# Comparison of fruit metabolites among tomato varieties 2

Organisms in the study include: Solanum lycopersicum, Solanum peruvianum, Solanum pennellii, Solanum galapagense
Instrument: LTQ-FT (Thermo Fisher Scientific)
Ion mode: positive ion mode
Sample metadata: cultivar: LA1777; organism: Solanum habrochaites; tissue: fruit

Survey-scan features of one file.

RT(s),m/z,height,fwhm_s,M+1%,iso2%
2273,308.001,2.5e4,62,-,-
2273,758.554,1.4e4,81,-,-
2275,836.498,5.7e3,8,-,-
2277,343.267,1.5e4,23,-,-
2281,867.374,6.5e4,11,51,-
2281,235.179,6.3e4,39,-,-
2281,299.149,3.4e4,9,-,-
2281,794.239,3.2e4,15,45,-
2281,1017.520,1.2e4,9,-,-
2281,143.118,1.0e4,32,-,-
2282,432.233,3.5e4,13,24,-
2282,649.386,2.9e4,11,-,-
2282,502.281,2.6e4,11,-,-
2282,446.255,2.6e4,13,-,-
2282,142.098,2.5e4,17,-,-
2282,358.368,2.4e4,9,-,-
2282,516.297,2.1e4,11,-,-
2282,453.169,1.9e4,15,-,-
2282,460.270,1.6e4,11,-,-
2284,253.086,2.0e4,25,-,-
2284,1023.457,1.9e4,11,-,-
2284,790.226,1.6e4,13,-,-
2284,792.223,1.5e4,13,-,-
2284,415.221,1.4e4,15,-,-
2284,432.244,1.2e4,17,-,-
2286,1023.519,9.0e3,13,-,-
2288,198.185,1.1e4,27,-,-
2290,1120.734,9.5e3,10,-,-
2292,540.604,1.7e4,30,-,-
2292,359.744,1.2e4,29,-,-
2292,1124.647,7.1e3,21,-,-
2294,266.233,4.0e4,11,-,-
2294,381.036,2.8e4,48,-,-
2294,346.259,1.1e4,8,-,-
2294,376.050,5.1e3,12,-,-
2296,937.508,2.2e4,11,-,-
2296,974.530,1.6e4,7,-,-
2296,329.233,1.4e4,11,-,-
2296,811.402,1.0e4,32,-,-
2296,1139.615,6.5e3,11,-,-
2298,311.222,3.5e4,11,-,-
2298,229.144,2.5e4,9,-,-
2298,371.262,1.7e4,7,-,-
2298,758.554,1.5e4,49,47,-
2298,295.227,1.5e4,12,-,-
2300,830.557,1.9e4,35,-,-
2300,540.956,6.7e3,21,-,-
2300,235.185,5.4e3,15,-,-
2301,207.159,7.8e3,32,-,-
2303,541.282,3.4e4,54,-,-
2305,831.561,1.1e4,20,-,-
2305,224.186,9.5e3,25,-,-
2305,835.515,8.7e3,29,-,-
2307,224.186,8.4e3,18,-,-
2307,266.236,5.6e3,20,-,-
2309,654.371,2.2e4,8,-,-
2309,810.382,1.4e4,42,-,-
2309,359.749,1.3e4,25,-,-
2311,236.184,7.5e4,14,-,-
2311,611.277,8.4e3,22,-,-
2313,469.348,1.2e4,46,-,-
2313,539.608,1.1e4,16,-,-
2313,143.118,9.4e3,16,-,-
2315,757.559,1.3e4,86,-,-
2315,539.622,1.2e4,18,-,-
2315,810.450,9.2e3,44,-,-
2317,778.541,1.9e4,133,-,-
2317,380.042,8.4e3,44,-,-
2317,610.213,7.8e3,24,-,-
2319,266.233,3.3e4,34,-,-
2319,837.543,9.3e3,25,-,-
2321,236.184,8.1e4,24,-,-
2323,142.098,2.4e4,27,-,-
2323,779.544,9.7e3,63,-,-
2325,249.206,3.4e4,70,-,-
2325,381.036,2.8e4,83,-,-
2325,761.590,1.1e4,49,-,-
2325,1139.618,8.3e3,32,-,-
2327,1132.741,1.1e4,17,-,-
2328,1128.617,1.5e4,9,-,-
2328,239.212,1.1e4,63,-,-
2328,609.311,8.8e3,73,-,-
2328,1253.534,8.6e3,22,-,-
2330,309.998,2.1e4,50,-,-
2330,520.354,1.6e4,14,-,-
2330,524.363,8.6e3,14,-,-
2330,520.310,5.2e3,11,-,-
2332,524.372,3.6e4,34,31,-
2332,1034.595,1.6e4,15,-,-
2332,271.188,1.2e4,23,-,-
2334,597.328,1.7e4,9,-,-
2334,143.061,6.9e3,22,-,-
2335,1118.688,9.5e3,88,-,-
2335,143.118,9.4e3,22,-,-
2335,609.240,7.6e3,167,-,-
2337,611.275,5.2e3,14,-,-
2339,236.184,8.0e4,27,-,-
2339,818.916,1.8e4,9,-,-
2339,1017.565,1.1e4,13,-,-
2339,224.186,6.8e3,7,-,-
